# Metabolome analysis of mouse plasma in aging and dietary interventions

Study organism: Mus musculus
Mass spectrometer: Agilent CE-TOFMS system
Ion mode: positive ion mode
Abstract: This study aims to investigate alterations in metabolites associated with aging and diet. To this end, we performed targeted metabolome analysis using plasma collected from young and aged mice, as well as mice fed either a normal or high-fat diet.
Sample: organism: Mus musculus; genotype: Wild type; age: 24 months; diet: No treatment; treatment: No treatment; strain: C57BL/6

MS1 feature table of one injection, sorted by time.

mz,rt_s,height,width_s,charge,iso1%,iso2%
116.996,2313,5.0e3,11,-,-,-
355.281,2314,5.8e3,49,-,-,-
162.996,2314,4.0e3,10,-,-,-
297.239,2314,2.9e3,12,-,-,-
182.038,2314,2.7e3,8,-,-,-
101.013,2314,2.4e3,4,-,-,-
251.073,2314,2.6e3,69,-,-,-
66.352,2315,6.4e3,6,-,-,-
64.984,2316,2.7e3,4,-,-,-
83.149,2316,2.7e3,9,-,-,-
68.997,2318,5.6e3,60,-,-,-
182.032,2318,2.6e3,6,-,-,-
75.049,2318,2.6e3,4,-,-,-
129.029,2318,9.9e3,6,-,-,-
55.037,2319,9.8e3,6,-,-,-
66.959,2319,3.1e3,5,-,-,-
68.016,2320,3.9e3,7,-,-,-
64.018,2320,2.9e3,29,-,-,-
385.291,2320,2.3e3,12,-,-,-
116.996,2321,5.3e3,27,-,-,-
162.995,2321,4.4e3,25,-,-,-
75.045,2321,3.0e3,115,-,-,-
413.323,2322,3.6e3,37,-,-,-
179.030,2322,3.5e3,121,-,-,-
101.009,2322,2.4e3,29,-,-,-
65.921,2322,1.0e4,11,-,-,-
66.019,2324,8.7e3,5,-,-,-
487.358,2324,3.3e3,24,-,-,-
66.249,2324,8.3e3,7,-,-,-
66.305,2326,6.9e3,5,-,-,-
97.171,2328,7.4e3,65,-,-,-
130.051,2328,3.1e3,17,-,-,-
83.149,2328,2.8e3,16,-,-,-
195.027,2328,2.7e3,56,-,-,-
67.228,2328,2.7e3,6,-,-,-
165.008,2328,2.7e3,12,-,-,-
84.077,2328,2.3e3,42,-,-,-
66.206,2328,9.6e3,8,-,-,-
297.245,2328,2.6e3,8,-,-,-
487.366,2329,2.8e3,7,-,-,-
487.357,2330,2.9e3,6,1,37,-
93.023,2331,6.2e3,13,-,-,-
68.023,2332,4.1e3,7,-,-,-
107.069,2332,3.7e3,8,-,-,-
66.024,2333,8.7e3,13,-,-,-
66.441,2333,5.5e3,3,-,-,-
129.033,2334,9.6e3,23,-,-,-
101.009,2334,2.3e3,15,-,-,-
311.260,2334,4.4e3,4,-,-,-
197.229,2334,2.5e3,151,-,-,-
66.832,2336,3.6e3,5,-,-,-
487.366,2336,2.7e3,9,-,-,-
165.009,2336,2.4e3,11,-,-,-
66.907,2336,3.2e3,4,-,-,-
68.998,2337,5.6e3,53,-,-,-
67.327,2337,2.6e3,6,-,-,-
129.029,2338,9.9e3,3,-,-,-
311.254,2338,4.4e3,24,-,-,-
67.162,2338,3.3e3,7,-,-,-
66.851,2338,3.4e3,5,-,-,-
385.291,2339,2.4e3,26,-,-,-
66.940,2340,3.1e3,5,-,-,-
101.013,2340,2.3e3,5,-,-,-
66.371,2341,5.9e3,5,-,-,-
87.081,2341,2.5e3,42,-,-,-
68.021,2342,3.9e3,6,-,-,-
67.002,2342,3.1e3,7,-,-,-
182.033,2343,3.1e3,31,-,-,-
195.027,2344,2.4e3,28,-,-,-
68.075,2344,2.5e3,5,-,-,-
66.394,2346,5.7e3,5,-,-,-
93.024,2346,5.1e3,5,-,-,-
93.019,2348,6.6e3,23,-,-,-
66.498,2350,5.1e3,5,-,-,-
83.149,2350,2.7e3,5,-,-,-
66.827,2350,3.6e3,6,-,-,-
64.018,2350,3.0e3,9,-,-,-
107.072,2351,3.6e3,21,-,-,-
67.290,2351,2.6e3,5,-,-,-
116.996,2352,4.4e3,7,-,-,-
165.008,2352,2.3e3,7,-,-,-
313.016,2353,4.3e3,16,-,-,-
251.066,2353,2.7e3,17,-,-,-
66.573,2354,4.8e3,7,-,-,-
251.018,2354,4.1e3,17,-,-,-
67.025,2354,3.2e3,6,-,-,-
233.006,2354,5.5e3,19,-,-,-
331.030,2354,4.5e3,20,-,-,-
66.851,2356,3.6e3,9,-,-,-
413.323,2357,3.6e3,41,-,-,-
107.073,2358,3.2e3,13,-,-,-
93.023,2359,6.0e3,17,-,-,-
64.020,2359,2.8e3,9,-,-,-
66.545,2360,5.0e3,5,-,-,-
68.021,2362,4.0e3,14,-,-,-
66.531,2363,4.8e3,7,-,-,-
311.260,2363,4.3e3,5,-,-,-
65.916,2364,9.7e3,7,-,-,-
83.149,2364,2.5e3,19,-,-,-
267.228,2366,2.5e3,29,-,-,-
